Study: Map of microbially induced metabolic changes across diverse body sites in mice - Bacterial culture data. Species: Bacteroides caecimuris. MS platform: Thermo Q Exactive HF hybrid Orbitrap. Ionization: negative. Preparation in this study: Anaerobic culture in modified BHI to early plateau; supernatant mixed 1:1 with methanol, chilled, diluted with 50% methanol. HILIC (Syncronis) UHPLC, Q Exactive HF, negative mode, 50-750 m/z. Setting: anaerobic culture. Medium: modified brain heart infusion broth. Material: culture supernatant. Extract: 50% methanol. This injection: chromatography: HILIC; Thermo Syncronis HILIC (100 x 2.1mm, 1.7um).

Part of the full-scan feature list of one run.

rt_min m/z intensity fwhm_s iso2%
1.77 100.914 8.8e4 6 -
1.77 100.941 1.7e4 2 -
1.77 226.755 1.4e4 5 -
1.78 117.029 1.2e5 6 -
1.78 235.045 1.0e5 14 -
1.78 73.041 7.1e4 11 -
1.78 274.004 2.7e4 2 -
1.78 100.926 2.5e4 4 -
1.78 117.718 1.9e4 8 -
1.78 117.340 1.5e4 7 -
1.78 294.982 1.4e4 5 -
1.79 116.681 6.4e4 9 -
1.79 118.025 6.2e4 9 -
1.79 318.736 5.6e4 9 -
1.79 73.032 1.9e4 6 -
1.79 333.109 1.7e4 6 -
1.79 326.937 1.5e4 5 -
1.80 306.852 1.5e4 2 -
1.81 117.010 1.1e5 14 -
1.81 154.943 1.5e4 4 -
1.81 117.924 1.4e4 6 -
1.82 120.026 4.3e4 9 -
1.82 226.756 1.3e4 5 -
1.83 117.009 1.1e5 2 -
1.83 273.977 9.6e4 17 -
1.83 120.026 2.3e4 5 -
1.83 227.012 1.9e4 4 -
1.83 216.885 1.6e4 5 -
1.84 117.011 1.1e5 5 -
1.84 218.942 1.0e5 14 -
1.84 100.914 5.3e4 6 -
1.84 116.672 3.6e4 5 -
1.84 117.367 3.5e4 5 -
1.84 116.514 3.2e4 5 -
1.84 109.933 2.6e4 38 -
1.84 124.954 2.2e4 13 -
1.84 290.889 1.5e4 5 -
1.84 346.095 1.3e4 4 -
1.85 117.029 1.2e5 8 -
1.85 136.974 1.6e4 11 -
1.85 99.027 1.6e4 4 -
1.85 117.718 1.4e4 4 -
1.85 118.004 1.2e4 5 -
1.86 117.009 1.1e5 13 -
1.86 117.027 9.5e4 12 -
1.86 117.542 1.3e4 5 -
1.86 274.981 1.3e4 4 -
1.87 118.046 4.6e4 17 -
1.87 116.672 4.4e4 8 -
1.87 117.352 3.8e4 9 -
1.87 137.966 3.2e4 15 -
1.87 199.941 2.7e4 22 -
1.88 117.326 1.7e4 8 -
1.88 117.718 1.5e4 3 -
1.88 274.999 1.3e4 10 -
1.90 117.008 1.2e5 2 -
1.90 116.681 5.8e4 2 -
1.90 117.358 5.5e4 2 -
1.90 218.948 5.0e4 14 -
1.90 198.933 3.3e4 13 -
1.90 117.353 1.7e4 7 -
1.90 116.685 1.6e4 5 -
1.91 117.010 8.3e4 5 -
1.91 117.527 1.3e4 7 -
1.92 73.018 4.2e4 8 -
1.92 117.352 2.7e4 6 -
1.92 216.884 1.7e4 10 -
1.92 73.041 1.6e4 5 -
1.93 116.928 1.2e5 3 -
1.93 226.071 3.3e4 9 -
1.93 397.034 2.1e4 9 -
1.94 226.801 1.7e4 18 -
1.95 85.999 3.6e4 7 -
1.96 117.011 8.0e4 7 -
1.96 100.926 1.6e4 4 -
1.96 528.252 1.5e4 10 -
1.97 83.025 1.7e4 5 -
1.97 174.977 1.4e4 21 -
1.98 136.862 2.6e4 33 -
1.98 277.975 1.6e4 8 -
1.99 84.009 8.3e4 3 -
2.00 132.867 9.9e4 32 -
2.00 277.859 5.9e4 12 -
2.00 527.249 3.6e4 21 -
2.00 166.053 3.5e4 83 -
2.00 100.926 1.8e4 7 -
2.00 412.052 1.3e4 6 -
2.02 118.025 1.3e4 5 -
2.03 169.833 6.0e4 29 -
2.03 100.914 5.6e4 3 -
2.03 167.836 5.1e4 32 -
2.03 247.998 2.8e4 19 -
2.03 215.037 2.7e4 29 -
2.03 281.853 2.1e4 9 -
2.03 241.883 1.4e4 9 -
2.04 134.864 6.2e4 29 -
2.04 279.856 5.6e4 11 -
2.04 100.952 5.4e4 8 -
2.04 144.066 4.2e4 15 -
2.04 146.927 2.8e4 5 -
2.04 115.943 2.7e4 15 -
2.04 144.955 1.8e4 16 -
2.05 224.017 1.6e4 16 -
2.05 171.830 1.6e4 30 -
2.06 144.890 1.8e4 17 -
2.07 100.914 5.3e4 9 -
2.07 146.927 2.9e4 5 -
2.08 117.042 1.2e5 2 -
2.09 117.043 5.7e4 3 -
2.09 139.001 5.3e4 18 -
2.09 115.944 1.9e4 7 -
2.10 134.865 4.1e4 31 -
2.10 100.952 3.8e4 9 -
2.10 227.103 2.5e4 11 -
2.10 115.897 2.1e4 3 -
2.10 284.931 1.9e4 17 -
2.10 100.926 1.5e4 5 -
2.11 83.025 3.7e4 9 -
2.11 230.102 3.6e4 12 -
2.11 214.949 2.2e4 6 -
2.11 153.868 1.4e4 12 -
2.13 185.006 5.3e4 14 -
2.14 212.055 3.5e4 8 -
2.14 115.897 2.7e4 14 -
2.14 381.126 1.3e4 13 -
2.15 195.050 1.4e4 17 -
2.16 83.025 4.1e4 3 -
2.16 244.027 1.5e4 8 -
2.16 215.001 1.3e4 49 -
2.17 117.918 1.1e5 29 -
2.17 192.066 2.9e4 10 -
2.20 116.995 6.4e4 4 -
2.20 190.050 2.3e4 10 -
2.20 100.926 2.0e4 12 -
2.21 100.914 3.7e4 9 -
2.21 357.165 1.3e4 18 -
2.22 169.834 2.1e4 31 -
2.23 116.995 3.9e4 3 -
2.23 100.952 3.4e4 4 -
2.23 115.943 2.4e4 9 -
2.23 115.897 2.0e4 3 -
2.23 365.095 1.6e4 17 -
2.24 226.119 4.6e4 26 -
2.24 173.962 2.1e4 45 -
2.26 105.960 1.2e5 51 -
2.26 218.959 1.1e5 15 -
2.26 83.025 4.5e4 6 -
2.26 259.042 3.4e4 12 -
2.27 117.043 3.2e4 4 -
2.28 219.959 1.3e4 14 -
2.29 275.993 2.1e4 15 -
2.29 100.952 2.0e4 4 -
2.29 261.058 1.4e4 15 -
2.29 181.097 1.3e4 15 -
2.30 59.013 9.8e4 16 -
2.30 83.025 5.4e4 7 -
2.30 187.021 4.2e4 23 -
2.30 101.024 3.0e4 16 -
2.30 489.194 1.5e4 15 -
2.30 473.163 1.4e4 12 -
2.32 451.181 7.0e4 11 -
2.32 325.012 3.8e4 13 -
2.32 345.129 2.9e4 12 -
2.32 361.160 2.4e4 12 -
2.32 171.831 2.3e4 30 -
2.32 239.076 2.1e4 13 -
2.32 227.091 1.6e4 15 -
2.32 201.957 1.6e4 27 -
2.32 367.110 1.3e4 16 -
2.34 115.897 1.6e4 4 -
2.34 119.058 1.4e4 9 -
2.37 467.212 6.2e4 14 -
2.37 293.074 3.0e4 17 -
2.37 117.042 2.3e4 8 -
2.37 115.944 2.2e4 16 -
2.37 204.050 2.0e4 18 -
2.37 259.074 2.0e4 17 -
2.37 341.043 2.0e4 19 -
2.37 483.244 1.8e4 16 -
2.38 100.914 3.0e4 5 -
2.38 116.996 2.3e4 6 -
2.38 141.019 1.7e4 10 -
2.38 100.926 1.3e4 3 -
2.40 117.924 3.0e4 68 -
2.40 326.134 1.5e4 21 -
2.43 100.925 1.4e4 6 -
2.45 116.995 1.8e4 11 -
2.45 100.926 1.6e4 11 -
2.47 83.025 5.4e4 6 -
2.47 231.043 1.7e4 10 -
2.48 146.927 1.9e4 15 -
2.49 343.149 6.5e4 17 -
2.49 303.082 1.3e4 17 -
2.54 127.039 1.3e4 14 -
2.55 100.915 2.1e4 8 -
2.57 100.926 1.4e4 5 -
2.58 202.108 6.6e4 16 -
2.59 234.819 2.2e4 32 -
2.61 115.943 1.9e4 10 -
2.63 100.926 1.6e4 6 -
